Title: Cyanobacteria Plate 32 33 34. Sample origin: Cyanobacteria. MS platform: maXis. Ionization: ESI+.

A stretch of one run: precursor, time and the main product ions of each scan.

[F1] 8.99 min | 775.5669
m/z | 135.118 | 144.104 | 156.139 | 159.085 | 165.092 | 200.165 | 201.168 | 210.129 | 233.188 | 242.013 | 259.216 | 261.218 | 277.218 | 586.466 | 609.451 | 758.546 | 772.496 | 775.566
RA | 4 | 5 | 8 | 3 | 4 | 100 | 9 | 3 | 3 | 3 | 3 | 4 | 4 | 4 | 6 | 7 | 3 | 22

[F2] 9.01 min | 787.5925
m/z | 129.071 | 131.085 | 132.088 | 137.133 | 138.100 | 143.145 | 149.096 | 213.168 | 307.231 | 309.252 | 542.437 | 543.435 | 607.436 | 608.438 | 755.556 | 785.490 | 785.548 | 787.593
RA | 1 | 1 | 1 | 1 | 1 | 1 | 1 | 1 | 1 | 1 | 1 | 1 | 1 | 1 | 1 | 1 | 1 | 100

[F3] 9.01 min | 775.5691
m/z | 144.103 | 156.138 | 200.165 | 201.168 | 233.191 | 758.542 | 759.544 | 760.553 | 775.571
RA | 2 | 7 | 100 | 14 | 2 | 10 | 5 | 3 | 31

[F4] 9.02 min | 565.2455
m/z | 96.086 | 124.005 | 291.191 | 324.226 | 420.231 | 424.217 | 452.221 | 453.225 | 475.240 | 492.215 | 493.269 | 503.243 | 504.246 | 521.259 | 537.252 | 538.261 | 545.441 | 565.246
RA | 10 | 10 | 7 | 9 | 16 | 8 | 10 | 10 | 8 | 8 | 8 | 16 | 9 | 15 | 11 | 8 | 8 | 100

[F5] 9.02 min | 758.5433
m/z | 119.086 | 144.103 | 145.103 | 156.138 | 200.165 | 201.167 | 233.199 | 257.185 | 277.216 | 596.534 | 755.548 | 756.500 | 758.538
RA | 4 | 8 | 5 | 8 | 100 | 23 | 9 | 4 | 5 | 5 | 5 | 3 | 8

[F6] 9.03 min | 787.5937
m/z | 542.430 | 787.594
RA | 1 | 100

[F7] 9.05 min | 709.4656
m/z | 134.096 | 137.097 | 137.127 | 143.143 | 195.136 | 195.177 | 227.168 | 253.215 | 325.237 | 451.355 | 452.356 | 533.423 | 667.420 | 668.424 | 694.348 | 695.333 | 707.432 | 709.465
RA | 3 | 2 | 1 | 2 | 1 | 1 | 2 | 2 | 1 | 2 | 1 | 2 | 2 | 2 | 1 | 1 | 1 | 100

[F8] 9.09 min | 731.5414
m/z | 144.104 | 156.138 | 200.165 | 201.168 | 277.214 | 710.335 | 714.513 | 715.513 | 716.519 | 729.548 | 731.538
RA | 4 | 5 | 100 | 12 | 3 | 3 | 18 | 4 | 3 | 17 | 32

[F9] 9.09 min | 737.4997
m/z | 173.137 | 200.165 | 201.168 | 285.246 | 311.261 | 314.189 | 323.225 | 347.258 | 557.424 | 559.436 | 560.455 | 591.273 | 716.539 | 733.551 | 734.550 | 735.218 | 735.455 | 737.500
RA | 3 | 6 | 7 | 2 | 3 | 3 | 3 | 3 | 5 | 3 | 4 | 2 | 3 | 3 | 4 | 3 | 4 | 100

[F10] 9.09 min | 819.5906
m/z | 200.164 | 201.166 | 273.221 | 309.240 | 347.251 | 503.333 | 525.304 | 641.441 | 642.446 | 701.459 | 702.462 | 761.483 | 762.492 | 802.554 | 803.583 | 816.630 | 817.551 | 819.590
RA | 100 | 8 | 8 | 6 | 7 | 7 | 16 | 7 | 7 | 12 | 8 | 16 | 14 | 9 | 6 | 7 | 8 | 29

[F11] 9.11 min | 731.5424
m/z | 156.137 | 200.165 | 201.168 | 714.517 | 715.516 | 729.547 | 731.541
RA | 7 | 100 | 9 | 11 | 5 | 13 | 21

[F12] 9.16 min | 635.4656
m/z | 105.068 | 333.241 | 422.249 | 451.213 | 465.229 | 466.233 | 475.208 | 503.249 | 504.246 | 507.276 | 535.269 | 537.251 | 549.248 | 552.271 | 561.253 | 565.246 | 579.259 | 635.462
RA | 37 | 48 | 37 | 72 | 88 | 34 | 37 | 58 | 34 | 87 | 55 | 54 | 41 | 100 | 34 | 55 | 45 | 97

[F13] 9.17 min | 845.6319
m/z | 138.102 | 143.144 | 144.148 | 155.106 | 200.164 | 280.246 | 306.233 | 504.414 | 600.469 | 631.497 | 632.496 | 824.641 | 843.546 | 845.631
RA | 2 | 3 | 2 | 1 | 2 | 1 | 1 | 1 | 2 | 1 | 2 | 1 | 2 | 100

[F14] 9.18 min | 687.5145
m/z | 156.140 | 157.143 | 200.164 | 201.166 | 233.186 | 238.250 | 243.214 | 256.265 | 404.252 | 447.297 | 448.303 | 514.482 | 608.486 | 609.477 | 670.486 | 671.491 | 672.492 | 687.513
RA | 9 | 5 | 100 | 13 | 4 | 4 | 4 | 5 | 3 | 4 | 4 | 5 | 13 | 4 | 32 | 17 | 6 | 28

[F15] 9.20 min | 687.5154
m/z | 144.101 | 156.138 | 200.165 | 201.167 | 233.188 | 256.261 | 496.480 | 608.487 | 609.485 | 670.487 | 671.491 | 672.485 | 685.503 | 687.516
RA | 3 | 8 | 100 | 19 | 3 | 2 | 3 | 6 | 2 | 23 | 10 | 4 | 3 | 24

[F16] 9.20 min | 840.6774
m/z | 111.080 | 111.117 | 137.096 | 143.143 | 149.096 | 163.112 | 195.136 | 221.154 | 253.218 | 279.194 | 279.232 | 535.414 | 567.438 | 599.468 | 600.471 | 631.494 | 663.512 | 791.623
RA | 22 | 31 | 43 | 100 | 19 | 22 | 35 | 24 | 28 | 27 | 30 | 25 | 35 | 40 | 33 | 28 | 39 | 45

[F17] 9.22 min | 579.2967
m/z | 435.215 | 447.217 | 448.222 | 449.234 | 460.225 | 461.230 | 462.242 | 463.209 | 491.239 | 521.216 | 522.220 | 522.264 | 533.254 | 534.255 | 535.261 | 550.252 | 551.297 | 579.296
RA | 3 | 7 | 3 | 12 | 10 | 12 | 6 | 4 | 4 | 4 | 3 | 5 | 30 | 15 | 6 | 6 | 4 | 100

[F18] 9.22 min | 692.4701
m/z | 200.165 | 201.169 | 438.278 | 447.290 | 501.230 | 609.489 | 610.492 | 672.486 | 676.342 | 677.357 | 689.525 | 690.515 | 692.469
RA | 13 | 6 | 3 | 3 | 4 | 3 | 3 | 3 | 4 | 4 | 5 | 5 | 100

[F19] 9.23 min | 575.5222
m/z | 121.099 | 135.119 | 434.245 | 446.210 | 447.221 | 449.232 | 460.227 | 461.233 | 503.480 | 518.231 | 521.501 | 533.253 | 534.256 | 535.239 | 550.262 | 551.295 | 558.452 | 573.469
RA | 14 | 12 | 20 | 14 | 17 | 41 | 26 | 43 | 28 | 12 | 16 | 100 | 13 | 17 | 35 | 14 | 12 | 12

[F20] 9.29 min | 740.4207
m/z | 117.070 | 131.068 | 164.082 | 207.109 | 228.146 | 243.083 | 285.239 | 323.225 | 364.261 | 535.324 | 536.326 | 537.335 | 559.428 | 568.289 | 736.494 | 737.492 | 738.505 | 740.419
RA | 3 | 4 | 4 | 4 | 4 | 4 | 4 | 4 | 3 | 100 | 27 | 8 | 7 | 5 | 15 | 14 | 5 | 57

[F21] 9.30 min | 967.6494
m/z | 216.142 | 217.142 | 233.191 | 967.644
RA | 100 | 22 | 5 | 17

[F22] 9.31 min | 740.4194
m/z | 135.119 | 208.094 | 228.148 | 249.184 | 285.244 | 315.196 | 349.234 | 403.250 | 408.281 | 431.265 | 535.323 | 536.326 | 537.331 | 559.430 | 736.494 | 737.493 | 738.494 | 740.420
RA | 3 | 4 | 4 | 6 | 4 | 4 | 4 | 5 | 4 | 3 | 100 | 41 | 8 | 6 | 15 | 16 | 7 | 63

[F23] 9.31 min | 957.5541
m/z | 143.084 | 163.055 | 309.243 | 310.247 | 311.256 | 313.272 | 347.093 | 359.270 | 611.481 | 655.326 | 656.334 | 657.332 | 705.344 | 747.633 | 795.506 | 796.509 | 953.599 | 957.554
RA | 6 | 5 | 17 | 10 | 5 | 6 | 4 | 5 | 5 | 19 | 8 | 5 | 10 | 4 | 9 | 5 | 6 | 100

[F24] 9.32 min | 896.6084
m/z | 101.062 | 143.143 | 233.153 | 234.158 | 234.192 | 277.180 | 278.188 | 285.206 | 896.609
RA | 5 | 7 | 100 | 19 | 4 | 19 | 3 | 5 | 30

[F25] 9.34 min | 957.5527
m/z | 187.147 | 215.165 | 268.216 | 286.222 | 309.244 | 310.248 | 611.462 | 612.466 | 655.327 | 656.328 | 705.342 | 706.352 | 746.626 | 765.641 | 795.501 | 796.501 | 953.547 | 957.555
RA | 4 | 5 | 5 | 4 | 10 | 6 | 10 | 5 | 14 | 9 | 7 | 5 | 4 | 4 | 8 | 5 | 4 | 100

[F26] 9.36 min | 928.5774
m/z | 109.100 | 123.083 | 147.082 | 160.077 | 216.142 | 217.145 | 218.139 | 713.438 | 715.444 | 739.460 | 740.462 | 924.624 | 925.573 | 925.624 | 926.619 | 928.581
RA | 8 | 4 | 4 | 6 | 100 | 49 | 13 | 4 | 3 | 10 | 8 | 21 | 5 | 15 | 4 | 90

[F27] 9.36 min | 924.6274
m/z | 216.142 | 217.145 | 218.139 | 739.459 | 924.620
RA | 100 | 10 | 5 | 3 | 7

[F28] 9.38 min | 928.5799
m/z | 131.091 | 160.082 | 165.113 | 175.148 | 216.142 | 217.145 | 218.139 | 277.216 | 401.294 | 739.462 | 924.625 | 925.621 | 926.645 | 928.576
RA | 7 | 6 | 6 | 8 | 100 | 19 | 17 | 8 | 6 | 6 | 18 | 10 | 7 | 69

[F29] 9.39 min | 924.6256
m/z | 136.088 | 148.085 | 149.096 | 160.082 | 172.116 | 216.141 | 217.143 | 218.140 | 233.154 | 277.182 | 713.427 | 740.486 | 922.016 | 922.546 | 922.654 | 924.631
RA | 2 | 2 | 4 | 3 | 2 | 100 | 13 | 6 | 3 | 3 | 4 | 2 | 2 | 2 | 2 | 11

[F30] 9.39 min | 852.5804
m/z | 233.154 | 234.157 | 277.181 | 278.184 | 285.245 | 305.256 | 421.402 | 848.615 | 849.508 | 852.583
RA | 100 | 26 | 21 | 5 | 5 | 4 | 4 | 5 | 4 | 45
